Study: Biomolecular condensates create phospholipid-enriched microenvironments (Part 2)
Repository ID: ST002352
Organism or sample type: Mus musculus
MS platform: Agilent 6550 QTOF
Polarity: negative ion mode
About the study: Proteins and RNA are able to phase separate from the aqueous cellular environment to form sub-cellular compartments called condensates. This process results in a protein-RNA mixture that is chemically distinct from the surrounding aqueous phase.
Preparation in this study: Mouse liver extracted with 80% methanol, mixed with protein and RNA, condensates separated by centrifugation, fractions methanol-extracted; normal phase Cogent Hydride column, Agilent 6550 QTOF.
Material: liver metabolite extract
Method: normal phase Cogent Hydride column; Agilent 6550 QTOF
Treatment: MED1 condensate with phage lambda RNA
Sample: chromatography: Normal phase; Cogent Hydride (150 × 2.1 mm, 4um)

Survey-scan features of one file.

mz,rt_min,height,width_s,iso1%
502.015,1.42,1.1e4,13,-
138.020,1.43,4.0e4,4,-
397.332,1.43,3.7e4,5,-
393.174,1.43,3.7e4,7,-
527.319,1.43,1.4e4,24,-
394.003,1.43,1.2e4,26,-
355.285,1.45,4.1e4,4,-
367.244,1.45,2.5e4,4,-
391.254,1.45,1.9e4,5,-
520.019,1.45,1.4e4,9,-
445.008,1.45,1.3e4,31,-
833.029,1.45,1.0e4,8,-
327.254,1.47,4.3e4,6,-
253.051,1.47,3.5e4,5,-
271.228,1.47,3.3e4,4,-
535.247,1.47,3.0e4,7,-
157.124,1.47,2.5e4,4,-
213.056,1.47,2.2e4,7,-
383.280,1.47,1.7e4,4,-
397.005,1.47,1.6e4,32,-
323.004,1.47,1.5e4,33,-
506.017,1.47,1.2e4,14,-
551.242,1.48,3.8e4,8,-
545.186,1.48,3.5e4,5,-
254.987,1.48,3.4e4,16,-
299.223,1.48,2.7e4,7,-
121.030,1.48,1.6e4,6,-
553.242,1.48,1.6e4,4,-
437.008,1.48,1.6e4,64,-
392.009,1.48,1.1e4,10,-
386.284,1.50,3.1e4,5,-
285.207,1.50,3.0e4,7,-
269.140,1.50,2.7e4,5,-
385.296,1.50,1.9e4,4,-
271.192,1.50,1.8e4,6,-
268.996,1.50,1.8e4,15,-
613.568,1.50,1.7e4,26,-
599.551,1.50,1.6e4,28,-
463.013,1.50,1.4e4,68,-
241.073,1.50,1.3e4,9,-
